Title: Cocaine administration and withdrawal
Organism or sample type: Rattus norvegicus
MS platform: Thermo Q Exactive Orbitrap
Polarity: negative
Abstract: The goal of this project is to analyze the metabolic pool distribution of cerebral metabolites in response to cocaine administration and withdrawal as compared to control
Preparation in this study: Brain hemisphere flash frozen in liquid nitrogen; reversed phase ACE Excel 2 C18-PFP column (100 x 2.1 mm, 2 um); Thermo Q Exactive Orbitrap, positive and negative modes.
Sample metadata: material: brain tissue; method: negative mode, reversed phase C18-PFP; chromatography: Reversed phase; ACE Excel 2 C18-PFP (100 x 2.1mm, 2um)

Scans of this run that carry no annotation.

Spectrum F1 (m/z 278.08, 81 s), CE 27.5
(101.03, 7)
(116.02, 12)
(158.10, 6)
(160.95, 10)
(187.99, 100)
(200.11, 4)
(218.00, 14)
(230.06, 46)
(260.03, 11)

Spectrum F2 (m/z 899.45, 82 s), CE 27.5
(485.26, 3)
(647.35, 7)
(698.28, 10)
(707.14, 5)
(737.11, 41)
(737.80, 5)
(758.35, 19)
(779.11, 19)
(779.79, 6)
(788.08, 10)
(809.46, 3)
(818.24, 100)
(822.09, 3)
(827.04, 4)
(839.43, 56)
(860.32, 72)
(860.93, 7)
(869.15, 30)
(869.89, 4)

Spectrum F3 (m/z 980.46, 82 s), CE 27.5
(485.21, 4)
(665.01, 3)
(677.31, 2)
(728.32, 5)
(779.20, 14)
(787.99, 3)
(809.21, 4)
(818.07, 30)
(818.79, 14)
(827.11, 2)
(839.30, 15)
(839.95, 7)
(860.23, 24)
(860.96, 4)
(869.15, 16)
(899.31, 100)
(900.51, 3)
(920.37, 47)
(941.34, 62)
(942.21, 2)
(950.27, 29)

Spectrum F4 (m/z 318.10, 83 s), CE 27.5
(274.08, 100)

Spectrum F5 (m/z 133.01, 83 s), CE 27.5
(133.12, 100)

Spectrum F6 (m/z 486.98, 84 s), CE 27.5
(200.07, 2)
(243.12, 100)

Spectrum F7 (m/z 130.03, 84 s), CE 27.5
(129.99, 100)

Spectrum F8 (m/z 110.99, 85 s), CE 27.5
(110.90, 100)

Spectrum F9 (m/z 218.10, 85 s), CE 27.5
(87.93, 100)
(146.02, 8)

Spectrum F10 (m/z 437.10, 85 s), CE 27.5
(218.07, 100)

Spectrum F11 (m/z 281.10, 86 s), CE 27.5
(96.91, 100)
(157.04, 4)
(200.96, 5)
(218.06, 5)
(237.01, 27)
(238.14, 5)
(255.10, 2)
(262.26, 5)
(263.24, 4)
(266.42, 2)

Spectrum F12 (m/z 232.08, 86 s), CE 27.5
(80.03, 4)
(80.99, 5)
(151.10, 14)
(151.98, 100)
(153.03, 9)

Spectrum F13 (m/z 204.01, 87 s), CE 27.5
(159.98, 100)
(161.02, 9)

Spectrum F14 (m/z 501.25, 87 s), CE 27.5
(283.15, 2)
(379.11, 5)
(391.23, 4)
(409.24, 6)
(421.26, 12)
(422.24, 3)
(427.25, 5)
(439.21, 14)
(440.31, 4)
(447.13, 2)
(453.11, 5)
(457.34, 2)
(465.18, 30)
(466.15, 6)
(471.25, 25)
(472.21, 4)
(483.15, 100)
(484.20, 24)

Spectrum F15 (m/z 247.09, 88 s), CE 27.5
(117.95, 100)
(127.91, 57)

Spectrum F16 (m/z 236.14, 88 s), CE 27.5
(161.00, 100)
(161.96, 8)
(192.08, 34)
(192.96, 4)

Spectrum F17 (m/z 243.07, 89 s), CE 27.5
(156.08, 3)
(179.98, 7)
(198.00, 100)
(201.06, 16)

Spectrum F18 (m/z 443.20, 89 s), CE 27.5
(282.12, 6)
(284.19, 3)
(314.20, 6)
(326.13, 86)
(327.23, 18)
(339.13, 11)
(340.23, 9)
(355.20, 14)
(356.20, 4)
(357.19, 25)
(358.24, 5)
(381.21, 49)
(382.20, 10)
(383.11, 8)
(384.25, 3)
(397.18, 2)
(399.19, 65)
(400.39, 21)
(401.23, 100)
(402.22, 24)
(425.18, 27)
(426.18, 5)

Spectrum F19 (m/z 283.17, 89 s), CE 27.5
(96.85, 100)
(203.17, 40)
(204.17, 5)

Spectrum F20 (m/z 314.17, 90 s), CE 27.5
(152.04, 100)

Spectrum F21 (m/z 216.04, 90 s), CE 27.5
(79.85, 13)
(80.96, 14)
(95.85, 3)
(135.97, 100)
(137.07, 7)
(171.12, 3)
(197.03, 4)
(216.10, 8)

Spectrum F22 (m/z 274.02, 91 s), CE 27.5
(92.96, 3)
(96.98, 3)
(171.08, 10)
(172.95, 63)
(174.06, 3)
(176.04, 100)
(177.11, 11)
(192.11, 4)
(193.90, 21)
(211.15, 5)
(255.98, 9)

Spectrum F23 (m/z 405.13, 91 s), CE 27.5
(152.04, 16)
(164.03, 2)
(178.89, 10)
(182.02, 11)
(194.06, 2)
(212.10, 17)
(221.03, 12)
(271.88, 21)
(289.86, 57)
(293.13, 7)
(343.01, 2)
(344.14, 3)
(361.99, 100)

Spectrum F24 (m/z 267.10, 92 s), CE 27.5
(135.10, 100)

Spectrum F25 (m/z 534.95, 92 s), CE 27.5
(267.19, 100)

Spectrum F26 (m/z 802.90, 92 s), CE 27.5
(267.15, 60)
(534.93, 100)

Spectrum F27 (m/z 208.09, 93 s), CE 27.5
(73.95, 100)
(132.91, 24)
(137.02, 2)
(163.05, 8)

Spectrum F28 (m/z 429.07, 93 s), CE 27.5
(134.93, 100)

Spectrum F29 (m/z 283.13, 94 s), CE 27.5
(150.89, 100)
(151.90, 6)

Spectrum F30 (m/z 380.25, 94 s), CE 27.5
(146.06, 3)
(200.06, 2)
(263.05, 5)
(290.05, 3)
(308.19, 100)
(309.23, 13)
(362.15, 20)
(363.20, 3)

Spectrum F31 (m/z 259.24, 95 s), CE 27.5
(128.06, 100)
(241.08, 48)

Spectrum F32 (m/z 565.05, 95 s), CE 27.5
(282.08, 100)

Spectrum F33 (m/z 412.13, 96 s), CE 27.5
(128.02, 7)
(134.97, 32)
(283.06, 100)
(284.11, 4)

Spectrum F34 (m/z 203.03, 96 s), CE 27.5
(96.91, 5)
(120.96, 4)
(123.05, 45)
(123.98, 4)
(160.01, 8)
(173.04, 100)
(173.98, 8)
(203.09, 7)

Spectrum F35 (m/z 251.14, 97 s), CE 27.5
(121.05, 3)
(134.93, 100)
(135.90, 7)
(161.02, 5)
(232.91, 3)

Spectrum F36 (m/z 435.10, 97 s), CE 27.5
(226.08, 30)
(227.03, 5)
(306.08, 4)
(316.32, 6)
(355.06, 100)
(356.12, 16)
(372.06, 5)
(390.31, 2)
(392.07, 5)
(416.10, 13)
(417.18, 83)
(418.15, 16)

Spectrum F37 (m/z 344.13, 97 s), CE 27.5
(190.07, 29)
(233.97, 6)
(258.05, 3)
(282.04, 18)
(285.13, 3)
(300.00, 100)
(302.21, 7)
(326.20, 7)

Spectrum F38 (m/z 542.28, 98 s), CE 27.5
(178.93, 5)
(197.09, 2)
(220.97, 5)
(290.21, 24)
(308.11, 10)
(362.15, 3)
(376.27, 5)
(380.20, 11)
(381.41, 2)
(414.20, 3)
(425.28, 36)
(426.16, 13)
(445.18, 13)
(452.30, 22)
(453.33, 7)
(454.29, 3)
(470.21, 100)
(471.20, 21)
(481.12, 5)
(497.80, 9)
(498.61, 2)
(511.28, 2)
(523.19, 6)
(524.21, 31)
(525.30, 10)
(532.55, 3)

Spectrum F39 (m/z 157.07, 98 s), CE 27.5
(115.00, 100)
(157.08, 37)

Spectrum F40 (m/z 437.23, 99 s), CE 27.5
(128.04, 8)
(241.09, 2)
(257.02, 3)
(275.23, 4)
(290.09, 12)
(308.13, 28)
(309.24, 4)
(362.20, 29)
(363.19, 4)
(393.14, 2)
(419.18, 100)
(420.18, 20)
